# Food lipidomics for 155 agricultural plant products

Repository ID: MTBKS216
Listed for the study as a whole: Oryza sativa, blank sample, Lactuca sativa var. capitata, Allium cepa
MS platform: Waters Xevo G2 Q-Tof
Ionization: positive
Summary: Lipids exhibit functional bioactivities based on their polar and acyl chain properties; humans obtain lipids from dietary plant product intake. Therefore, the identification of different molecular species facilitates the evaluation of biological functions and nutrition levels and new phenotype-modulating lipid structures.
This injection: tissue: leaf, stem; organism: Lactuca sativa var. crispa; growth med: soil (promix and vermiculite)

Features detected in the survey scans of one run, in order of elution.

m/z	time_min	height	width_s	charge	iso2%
697.493	8.71	3.2e2	2	-	-
391.285	8.71	1.6e3	15	-	-
690.521	8.71	9.6e2	5	-	-
701.713	8.71	4.9e2	2	1	-
850.764	8.71	4.8e2	3	-	-
746.740	8.72	1.0e3	6	-	-
863.793	8.72	8.6e2	2	-	-
582.608	8.72	5.8e2	6	-	-
862.775	8.73	8.4e2	3	-	-
784.558	8.73	6.0e2	7	-	-
780.556	8.73	5.1e2	3	-	-
675.698	8.73	1.2e3	6	1	-
1247.213	8.73	5.8e2	4	1	-
392.285	8.73	4.7e2	7	-	-
565.596	8.73	3.4e2	5	-	-
654.612	8.74	1.5e3	3	-	-
694.718	8.74	1.2e3	6	-	-
688.488	8.74	7.4e2	21	-	-
593.622	8.74	7.2e2	5	-	-
710.473	8.74	6.9e2	3	-	-
1275.152	8.74	6.3e2	3	-	-
1020.874	8.74	6.2e2	6	-	-
965.842	8.74	5.8e2	5	-	-
1247.249	8.74	5.5e2	5	-	-
874.794	8.74	3.9e2	4	-	-
867.812	8.74	3.9e2	4	-	-
1291.201	8.75	1.6e3	4	1	-
694.710	8.75	1.4e3	5	-	-
654.621	8.75	8.0e2	7	1	-
608.634	8.75	7.0e2	4	-	-
1021.894	8.75	6.8e2	5	-	-
758.562	8.75	5.2e2	5	-	-
241.201	8.75	3.9e2	4	-	-
1274.177	8.76	1.3e3	6	1	52
149.931	8.76	1.1e3	9	-	-
191.178	8.76	4.2e2	4	-	-
784.542	8.77	6.5e2	7	-	-
229.195	8.77	5.9e2	4	-	-
713.482	8.77	4.8e2	7	-	-
609.629	8.77	3.6e2	4	-	-
964.818	8.78	1.5e3	9	-	-
655.615	8.78	6.2e2	6	-	-
715.505	8.78	6.0e2	7	-	-
1277.339	8.78	4.0e2	4	-	-
866.792	8.78	3.5e2	3	-	-
654.597	8.79	7.1e2	4	-	-
695.640	8.79	4.9e2	4	-	-
111.091	8.79	3.8e2	8	-	-
713.507	8.79	3.2e2	4	-	-
1293.222	8.80	6.9e2	3	-	-
1278.345	8.80	5.9e2	3	-	-
841.588	8.80	5.3e2	4	-	-
697.480	8.80	4.7e2	8	-	-
865.808	8.80	4.4e2	7	-	-
177.163	8.80	3.5e2	3	-	-
536.441	8.81	1.0e3	3	-	-
996.878	8.81	6.2e2	2	-	-
965.811	8.81	9.8e2	2	-	-
384.362	8.81	9.5e2	4	-	-
688.490	8.81	7.7e2	4	-	-
967.832	8.81	6.2e2	5	-	-
720.654	8.81	4.2e2	3	-	-
929.843	8.81	4.1e2	4	-	-
167.034	8.81	3.9e2	11	-	-
171.145	8.81	3.6e2	5	-	-
719.461	8.81	3.5e2	4	-	-
720.666	8.82	7.7e2	3	-	-
716.516	8.82	7.4e2	1	-	-
756.558	8.82	4.4e2	5	1	-
866.800	8.82	4.1e2	2	-	-
995.865	8.82	1.1e3	5	-	-
826.760	8.82	8.8e2	3	1	-
889.801	8.82	6.2e2	3	-	-
928.803	8.82	5.6e2	2	-	-
955.860	8.82	4.4e2	3	-	-
689.480	8.82	3.7e2	2	-	-
680.622	8.83	9.3e2	6	-	-
691.515	8.83	9.0e2	6	-	-
713.495	8.83	7.7e2	6	-	-
749.624	8.83	7.5e2	3	-	-
149.935	8.83	6.5e2	3	-	-
693.629	8.83	6.1e2	2	-	-
151.126	8.83	4.8e2	2	-	-
841.778	8.83	4.7e2	5	-	-
338.342	8.83	4.2e2	1	-	-
894.835	8.83	3.4e2	3	-	-
840.760	8.83	6.0e2	4	-	-
879.822	8.83	5.7e2	2	-	-
993.873	8.83	4.5e2	6	-	-
1063.944	8.83	3.8e2	2	-	-
776.716	8.83	3.4e2	4	-	-
395.369	8.84	1.2e3	1	-	-
893.545	8.84	6.5e2	6	-	-
129.103	8.84	3.5e2	4	-	-
994.863	8.84	1.4e3	6	-	-
1064.934	8.84	7.7e2	2	1	-
1005.840	8.84	4.8e2	3	-	-
662.662	8.84	4.7e2	2	-	-
782.577	8.84	4.2e2	7	-	-
1025.868	8.84	3.5e2	3	-	-
710.489	8.84	3.3e2	3	1	-
1064.920	8.84	6.6e2	3	1	-
687.593	8.84	6.3e2	3	-	-
396.371	8.84	5.6e2	4	-	-
894.786	8.84	5.1e2	2	-	-
750.627	8.84	4.8e2	3	-	-
673.474	8.84	4.1e2	2	-	-
391.282	8.85	1.3e3	6	-	-
851.797	8.85	1.3e3	3	-	-
784.553	8.85	4.1e2	3	-	-
749.595	8.85	6.9e2	2	-	-
1063.920	8.85	4.4e2	2	-	-
954.845	8.86	1.4e3	3	-	-
965.810	8.86	4.8e2	1	1	-
841.741	8.86	4.5e2	2	-	-
838.770	8.86	4.2e2	3	-	-
563.538	8.86	3.9e2	3	-	-
968.865	8.86	3.8e2	2	-	-
562.546	8.86	3.7e2	2	-	-
1063.900	8.86	3.6e2	4	-	-
151.121	8.86	3.6e2	4	-	-
128.108	8.86	3.5e2	1	-	-
1113.774	8.86	3.4e2	2	-	-
876.811	8.86	1.6e3	3	-	-
716.527	8.86	8.0e2	2	-	-
1004.865	8.86	5.3e2	4	1	-
745.667	8.86	4.4e2	5	-	-
139.122	8.86	4.4e2	3	-	-
758.553	8.86	4.0e2	2	-	-
575.505	8.87	6.1e2	6	-	-
706.669	8.87	5.7e2	2	-	-
746.682	8.87	5.2e2	3	-	-
279.160	8.87	3.4e2	5	-	-
881.784	8.87	3.2e2	2	-	-
795.702	8.87	4.6e2	3	-	-
731.652	8.87	3.9e2	2	-	-
562.522	8.87	3.8e2	3	-	-
749.624	8.88	6.8e2	2	-	-
1025.902	8.88	4.4e2	6	-	-
425.796	8.88	3.8e2	8	-	-
537.435	8.88	5.4e2	10	-	-
836.728	8.88	4.9e2	3	-	-
840.790	8.88	4.4e2	2	-	-
118.085	8.88	3.3e2	7	-	-
878.799	8.88	9.5e2	3	-	-
698.497	8.88	6.1e2	2	-	-
396.365	8.88	5.5e2	3	-	-
695.462	8.88	5.1e2	2	-	-
562.539	8.88	4.5e2	3	-	-
1018.771	8.88	4.3e2	2	-	-
546.506	8.89	1.0e3	3	-	-
831.766	8.89	7.0e2	3	-	-
838.782	8.89	6.1e2	2	-	-
758.566	8.89	5.4e2	6	-	-
129.103	8.89	3.9e2	2	-	-
719.652	8.89	3.2e2	3	-	-
687.603	8.90	8.8e2	5	-	-
188.957	8.90	8.0e2	19	-	-
717.518	8.90	4.6e2	3	-	-
188.955	8.90	7.1e2	2	-	-
696.459	8.90	3.8e2	7	-	-
688.498	8.91	7.9e2	3	-	-
241.201	8.91	4.5e2	2	-	-
746.639	8.91	4.3e2	3	-	-
814.749	8.91	4.0e2	4	-	-
1064.932	8.91	3.3e2	3	-	-
617.625	8.91	1.1e3	5	-	-
872.579	8.91	1.0e3	5	-	-
129.099	8.91	4.1e2	3	-	-
838.797	8.92	6.0e2	5	-	-
732.641	8.92	4.3e2	3	-	-
815.763	8.92	4.3e2	1	-	-
279.235	8.92	4.1e2	3	-	-
271.241	8.92	3.9e2	2	-	-
338.342	8.92	3.5e2	4	-	-
714.498	8.92	1.3e3	4	-	-
716.526	8.92	6.8e2	5	-	-
1022.926	8.92	4.4e2	2	-	-
599.492	8.92	3.3e2	2	-	-
537.443	8.93	5.7e2	6	-	-
149.930	8.94	1.1e3	10	-	-
918.845	8.94	8.1e2	3	-	-
830.725	8.94	5.0e2	2	-	-
718.644	8.94	4.8e2	5	-	-
693.455	8.94	4.7e2	3	-	-
429.371	8.94	3.9e2	3	1	-
697.468	8.94	3.6e2	5	-	-
733.657	8.95	1.0e3	9	-	-
704.617	8.95	7.5e2	4	-	-
735.685	8.95	5.7e2	9	-	-
879.812	8.95	5.5e2	6	-	-
190.948	8.95	4.5e2	5	-	-
1369.240	8.97	8.6e2	3	-	-
713.559	8.97	4.4e2	8	-	-
392.288	8.97	4.1e2	5	-	-
199.173	8.97	3.7e2	5	-	-
691.503	8.98	7.7e2	9	-	-
980.850	8.98	7.3e2	6	-	-
1372.208	8.98	4.7e2	3	-	-
1369.283	8.98	4.1e2	6	-	-
681.627	8.98	4.0e2	3	-	-
716.508	9.00	8.5e2	7	-	-
712.467	9.00	5.1e2	8	-	-
1020.890	9.00	4.9e2	5	-	-
1367.266	9.01	9.8e2	5	-	-
879.608	9.01	8.0e2	3	-	-
562.534	9.01	7.7e2	8	-	-
740.723	9.01	6.0e2	6	-	-
784.540	9.01	4.2e2	10	-	-
207.158	9.01	3.7e2	9	-	-
1019.875	9.01	3.4e2	6	-	-
881.612	9.03	1.1e3	6	1	-
170.134	9.03	6.8e2	7	-	-
795.698	9.03	5.0e2	7	-	-
784.505	9.03	4.9e2	8	-	-
818.779	9.03	4.6e2	6	1	-
879.648	9.03	3.4e2	5	-	-
695.656	9.04	8.3e2	4	-	-
966.864	9.04	6.0e2	4	-	-
995.864	9.04	3.6e2	10	-	-
384.377	9.04	3.6e2	5	-	-
966.841	9.05	7.9e2	8	1	-
695.461	9.05	5.8e2	4	-	-
111.095	9.05	4.6e2	5	-	-
940.833	9.05	4.4e2	5	1	-
327.308	9.05	3.8e2	7	-	-
712.501	9.06	9.1e2	7	-	-
686.684	9.06	6.4e2	4	-	-
575.511	9.06	4.0e2	4	-	-
427.379	9.06	3.7e2	9	-	-
563.531	9.06	3.2e2	9	-	-
358.366	9.06	3.2e2	5	-	-
410.390	9.07	8.0e2	6	-	-
691.524	9.07	6.8e2	6	-	-
864.789	9.07	5.0e2	4	-	-
279.156	9.07	3.8e2	4	-	-
721.474	9.07	3.2e2	4	-	-
190.961	9.08	8.1e2	4	-	-
792.743	9.08	6.0e2	2	-	-
687.678	9.08	3.5e2	3	-	-
662.664	9.08	7.1e2	2	-	-
712.492	9.09	1.2e3	8	-	-
707.654	9.09	8.7e2	6	1	-
734.689	9.09	8.5e2	3	-	-
149.935	9.09	6.7e2	2	-	-
713.484	9.09	5.9e2	4	-	-
967.851	9.09	4.5e2	2	-	-
155.114	9.09	4.0e2	2	-	-
1023.882	9.09	3.9e2	4	-	-
872.579	9.09	9.0e2	3	-	-
395.366	9.09	8.7e2	2	-	-
902.805	9.09	6.6e2	3	-	-
994.872	9.09	4.8e2	2	-	-
894.546	9.09	4.5e2	10	-	-
864.806	9.09	4.1e2	3	-	-
710.482	9.09	3.5e2	10	-	-
706.649	9.09	1.1e3	6	-	-
188.959	9.09	7.4e2	7	-	-
719.448	9.09	3.5e2	1	-	-
996.872	9.10	6.1e2	2	-	-
111.090	9.10	4.2e2	4	-	-
686.668	9.10	3.6e2	3	-	-
893.545	9.10	5.8e2	1	-	-
1022.900	9.10	5.2e2	4	-	-
715.518	9.10	5.1e2	2	-	-
643.640	9.11	1.4e3	5	1	14
969.851	9.11	6.5e2	2	1	-
537.435	9.11	4.0e2	2	-	-
717.443	9.11	3.5e2	5	-	-
756.544	9.11	3.2e2	3	-	-
190.958	9.11	7.6e2	8	-	-
904.833	9.11	3.8e2	5	-	-
970.877	9.12	8.1e2	3	1	-
169.135	9.12	6.3e2	5	-	-
686.683	9.12	4.2e2	1	-	-
171.145	9.12	4.0e2	2	-	-
784.565	9.12	3.5e2	2	-	-
872.563	9.13	9.5e2	5	-	-
149.931	9.13	7.5e2	3	-	-
995.874	9.13	5.1e2	5	-	-
893.538	9.13	5.0e2	2	1	-
782.564	9.13	3.6e2	2	-	-
830.703	9.13	3.7e2	1	-	-
758.552	9.14	6.1e2	4	-	-
167.035	9.14	5.1e2	2	-	-
1020.872	9.14	8.6e2	1	-	-
869.805	9.15	9.4e2	3	-	-
890.782	9.15	7.3e2	2	-	-
710.476	9.15	5.8e2	2	-	-
833.748	9.15	4.9e2	2	1	-
241.202	9.15	4.5e2	3	-	-
190.958	9.15	9.0e2	18	-	-
1019.886	9.15	5.8e2	2	-	-
392.286	9.15	4.4e2	7	-	-
429.369	9.15	3.8e2	2	-	-
871.564	9.16	1.2e3	2	-	-
716.515	9.16	4.9e2	6	-	-
697.487	9.16	3.8e2	3	-	-
1309.885	9.16	3.7e2	2	-	-
147.932	9.16	1.0e3	19	-	-
713.493	9.16	7.2e2	13	-	-
856.806	9.16	6.5e2	2	1	-
688.489	9.16	5.5e2	4	-	-
648.670	9.16	4.7e2	3	-	-
970.862	9.16	4.0e2	1	-	-
1021.898	9.17	6.7e2	2	-	-
843.771	9.17	6.6e2	2	-	-
1019.905	9.17	8.4e2	2	-	-
870.823	9.17	8.2e2	4	1	-
842.782	9.17	4.9e2	2	1	-
1069.732	9.17	4.5e2	4	-	-
1352.396	9.17	3.6e2	2	-	-
830.804	9.17	1.4e3	1	-	-
207.161	9.17	3.6e2	1	-	-
1020.899	9.18	1.2e3	3	-	-
740.713	9.18	9.4e2	5	-	-
764.782	9.18	6.2e2	3	-	-
426.296	9.18	4.5e2	1	-	-
747.766	9.18	4.4e2	5	-	-
780.552	9.18	4.4e2	3	-	-
856.792	9.18	3.9e2	6	-	-
1068.753	9.18	3.3e2	4	-	-
854.797	9.18	1.4e3	7	-	-
890.805	9.18	9.4e2	3	1	-
1035.891	9.18	8.4e2	1	-	-
782.578	9.18	6.1e2	6	-	-
1067.727	9.18	4.8e2	4	-	-
682.648	9.18	4.2e2	3	-	-
790.796	9.18	3.8e2	3	-	-
1070.738	9.18	3.5e2	6	-	-
852.793	9.18	3.4e2	3	-	-
748.750	9.18	3.2e2	5	-	-
765.775	9.19	4.6e2	4	-	-
764.763	9.19	4.5e2	5	-	-
870.678	9.19	4.4e2	5	-	-
111.094	9.19	3.4e2	2	-	-
399.390	9.19	3.2e2	2	-	-
850.767	9.20	9.5e2	7	-	-
893.545	9.20	6.0e2	6	-	-
743.716	9.20	3.4e2	4	-	-
735.675	9.20	3.2e2	6	-	-
149.930	9.21	1.0e3	8	-	-
1021.879	9.21	8.5e2	3	-	-
715.510	9.21	7.1e2	2	-	-
429.381	9.21	5.3e2	6	-	-
747.750	9.21	4.9e2	5	-	-
739.765	9.21	4.7e2	6	-	-
1082.724	9.21	4.2e2	7	-	-
139.124	9.21	3.9e2	6	-	-
1006.895	9.21	3.3e2	5	-	-
680.631	9.22	1.6e3	8	1	-
149.025	9.22	7.5e2	4	-	-
722.746	9.22	6.2e2	3	-	-
1020.847	9.22	5.3e2	10	-	-
537.439	9.22	3.7e2	7	-	-
688.479	9.22	6.6e2	6	-	-
997.800	9.22	5.9e2	5	-	-
1108.926	9.22	3.8e2	3	-	-
410.377	9.22	3.5e2	6	-	-
691.511	9.24	8.7e2	6	-	-
999.812	9.24	5.9e2	3	-	-
918.801	9.24	3.2e2	5	-	-
706.653	9.25	1.3e3	7	1	-
1083.719	9.25	8.2e2	8	1	-
738.773	9.25	6.7e2	5	-	-
169.137	9.25	4.7e2	8	-	-
678.627	9.25	4.1e2	12	-	-
895.539	9.25	3.9e2	9	-	-
1036.857	9.25	3.7e2	4	-	-
128.106	9.25	3.5e2	6	-	-
397.380	9.25	3.4e2	3	-	-
890.775	9.26	6.7e2	5	-	-
1081.720	9.26	5.2e2	7	-	-
721.731	9.26	4.6e2	9	-	-
1020.878	9.26	4.6e2	5	-	-
1022.912	9.26	3.9e2	10	-	-
873.591	9.26	3.8e2	6	-	-
1084.719	9.27	7.6e2	8	-	-
638.689	9.27	7.4e2	6	-	-
1051.013	9.27	5.4e2	7	-	-
890.821	9.27	3.4e2	6	-	-
728.734	9.27	3.2e2	5	-	-
829.706	9.29	1.5e3	6	-	-
878.810	9.29	8.3e2	7	1	-
395.368	9.29	6.6e2	13	-	-
279.233	9.29	5.8e2	8	-	-
691.507	9.29	5.6e2	13	-	-
149.934	9.29	5.5e2	10	-	-
445.370	9.29	3.6e2	10	-	-
996.875	9.30	8.0e2	3	-	-
688.491	9.30	7.2e2	9	-	-
1036.909	9.30	5.8e2	11	-	-
1021.870	9.30	5.0e2	5	-	-
889.768	9.30	4.8e2	6	-	-
717.519	9.30	4.2e2	9	-	-
717.447	9.30	3.5e2	8	-	-
906.831	9.32	6.3e2	6	-	-
169.134	9.32	5.7e2	12	-	-
844.600	9.32	3.2e2	11	-	-
876.781	9.33	5.9e2	6	-	-
